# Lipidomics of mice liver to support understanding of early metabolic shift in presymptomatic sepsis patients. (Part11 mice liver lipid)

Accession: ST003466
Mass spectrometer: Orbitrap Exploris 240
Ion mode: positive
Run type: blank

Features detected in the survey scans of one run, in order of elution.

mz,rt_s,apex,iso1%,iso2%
696.846,1218,5.2e4,-,-
414.868,1218,4.7e4,-,-
720.874,1218,1.4e5,-,-
674.504,1218,8.5e4,-,-
818.277,1218,7.5e4,-,-
543.842,1218,7.2e4,-,-
1014.751,1218,6.4e4,-,-
309.227,1218,5.9e4,-,-
585.109,1218,5.8e4,169,-
1024.621,1218,5.7e4,-,-
979.764,1218,5.2e4,-,-
480.841,1218,4.9e4,-,-
791.588,1219,9.3e4,-,-
251.047,1219,6.2e4,-,-
464.431,1219,6.0e4,-,-
738.044,1219,5.7e4,-,-
875.652,1220,1.1e5,-,-
610.625,1220,6.1e4,-,-
1101.815,1220,5.6e4,-,-
794.248,1220,5.6e4,-,-
534.283,1220,5.3e4,-,-
693.508,1220,5.1e4,-,-
387.214,1220,9.8e4,-,-
607.458,1220,9.1e4,65,-
726.532,1220,8.5e4,-,-
806.591,1220,8.3e4,-,-
614.409,1220,5.6e4,-,-
491.309,1220,5.6e4,-,-
795.582,1220,5.3e4,-,-
611.185,1220,4.9e4,-,-
624.236,1221,5.8e4,-,-
746.047,1221,5.7e4,-,-
273.167,1221,5.5e4,-,-
700.427,1222,1.1e5,-,-
757.556,1222,8.1e4,-,-
723.582,1222,5.9e4,-,-
513.322,1222,5.8e4,-,-
700.519,1222,5.8e4,-,-
770.851,1222,5.2e4,-,-
549.918,1222,5.0e4,-,-
688.520,1222,6.2e4,-,-
743.680,1222,5.3e4,-,-
480.426,1222,4.6e4,-,-
733.800,1222,4.6e4,-,-
755.554,1223,9.6e4,-,-
540.411,1223,8.1e4,-,-
767.562,1223,7.1e4,-,-
762.821,1223,6.6e4,-,-
719.036,1223,5.5e4,-,-
776.573,1224,8.3e4,-,-
439.382,1224,7.4e4,-,-
757.888,1224,5.4e4,-,-
220.003,1224,5.0e4,-,-
869.648,1224,1.2e5,-,-
733.547,1224,1.2e5,-,-
759.672,1224,7.2e4,-,-
1071.792,1224,6.9e4,73,-
354.895,1224,6.0e4,-,-
912.665,1224,4.7e4,-,-
720.539,1225,1.4e5,-,-
745.879,1225,6.3e4,-,-
853.625,1225,5.9e4,-,-
353.266,1225,4.8e4,-,-
485.388,1225,4.6e4,-,-
834.614,1226,7.3e4,-,-
311.929,1226,6.8e4,-,-
891.648,1226,6.7e4,-,-
615.454,1226,6.0e4,-,-
777.072,1226,5.9e4,-,-
304.895,1226,5.6e4,-,-
310.009,1226,5.4e4,-,-
389.337,1226,5.2e4,-,-
825.604,1226,5.0e4,-,-
436.261,1226,4.9e4,-,-
557.348,1226,4.8e4,-,-
818.594,1226,8.3e4,51,-
1008.725,1226,6.3e4,-,-
797.583,1226,5.9e4,-,-
549.860,1226,5.1e4,-,-
208.891,1226,5.0e4,-,-
719.289,1226,4.9e4,-,-
218.920,1227,1.9e5,-,-
763.563,1227,7.2e4,-,-
760.547,1228,8.6e4,-,-
735.538,1228,6.9e4,-,-
696.846,1228,5.6e4,-,-
453.343,1228,5.6e4,-,-
1011.083,1228,5.0e4,-,-
476.905,1228,4.7e4,-,-
718.530,1228,1.0e5,-,-
855.970,1228,7.8e4,-,-
298.347,1228,5.8e4,-,-
380.337,1228,5.6e4,-,-
363.311,1228,5.2e4,-,-
719.533,1229,8.4e4,-,-
833.608,1229,8.1e4,-,-
711.523,1229,7.3e4,-,-
1040.632,1229,7.0e4,-,-
777.236,1229,6.7e4,-,-
972.388,1229,6.0e4,-,-
578.939,1229,5.6e4,-,-
914.347,1230,8.6e4,-,-
731.037,1230,7.7e4,-,-
848.628,1230,7.0e4,-,-
705.520,1230,6.4e4,-,-
595.372,1230,5.8e4,-,-
964.783,1230,5.7e4,-,-
477.301,1230,5.4e4,-,-
259.916,1230,5.2e4,-,-
734.528,1230,5.0e4,-,-
352.246,1230,4.8e4,-,-
817.276,1230,1.0e5,-,-
808.593,1230,8.1e4,-,-
604.456,1230,7.2e4,-,-
673.494,1230,6.9e4,-,-
372.102,1230,5.1e4,-,-
659.514,1230,4.9e4,-,-
624.138,1231,1.0e5,-,-
746.560,1231,7.4e4,-,-
972.723,1231,6.8e4,-,-
607.960,1231,6.3e4,-,-
469.296,1231,6.3e4,-,-
891.648,1231,5.2e4,-,-
558.857,1231,5.0e4,-,-
300.202,1231,4.6e4,-,-
806.594,1232,8.5e4,-,-
1043.273,1232,8.4e4,-,-
765.574,1232,8.4e4,-,-
728.535,1232,8.2e4,-,-
909.556,1232,6.5e4,-,-
565.855,1232,6.4e4,-,-
631.895,1232,5.3e4,-,-
981.597,1232,5.0e4,-,-
582.862,1232,4.7e4,-,-
686.505,1232,8.4e4,-,-
1101.315,1232,7.5e4,-,-
953.041,1232,6.7e4,-,-
914.676,1232,5.8e4,-,-
232.897,1233,9.9e4,-,-
726.534,1233,9.2e4,-,-
835.618,1233,8.1e4,-,-
741.545,1233,6.9e4,-,-
717.522,1233,6.7e4,-,-
820.601,1233,6.6e4,-,-
514.875,1233,6.2e4,-,-
759.672,1233,6.1e4,-,-
529.414,1233,6.0e4,-,-
714.526,1233,6.8e4,-,-
789.080,1233,6.0e4,-,-
794.082,1233,5.3e4,-,-
1021.700,1233,5.2e4,-,-
837.624,1233,5.2e4,-,-
719.031,1233,5.0e4,-,-
584.358,1233,4.6e4,-,-
759.568,1234,1.8e5,-,-
797.929,1234,9.4e4,-,-
1013.749,1234,8.6e4,-,-
832.607,1234,7.5e4,-,-
510.400,1234,7.0e4,-,-
725.533,1234,6.3e4,-,-
1091.742,1234,5.2e4,-,-
453.398,1234,5.1e4,-,-
601.375,1234,4.8e4,-,-
353.266,1234,4.6e4,-,-
745.548,1235,1.4e5,-,-
897.666,1235,1.3e5,-,-
795.582,1235,7.6e4,-,-
875.986,1235,7.5e4,-,-
427.267,1235,7.5e4,-,-
695.520,1235,6.7e4,-,-
656.493,1235,5.6e4,-,-
705.029,1235,5.1e4,-,-
817.943,1235,1.2e5,-,-
894.664,1235,7.4e4,-,-
1101.814,1235,5.7e4,-,-
1011.084,1235,5.5e4,-,-
369.888,1235,5.4e4,-,-
297.204,1235,5.4e4,-,-
497.424,1235,5.0e4,-,-
551.346,1235,4.7e4,-,-
782.579,1236,9.4e4,-,-
548.828,1236,5.7e4,-,-
673.414,1236,5.2e4,-,-
972.721,1237,8.2e4,-,-
780.571,1237,7.6e4,-,-
784.242,1237,7.2e4,-,-
761.553,1237,5.6e4,-,-
665.460,1237,5.3e4,-,-
905.659,1237,5.2e4,-,-
413.266,1237,5.9e4,-,-
352.246,1237,5.6e4,-,-
378.900,1237,5.4e4,-,-
1041.633,1237,5.2e4,-,-
779.578,1238,9.6e4,-,-
811.605,1238,8.6e4,-,-
788.578,1238,7.9e4,-,-
673.493,1238,6.8e4,-,-
691.506,1238,6.6e4,-,-
750.795,1238,6.3e4,-,-
559.425,1238,5.7e4,-,-
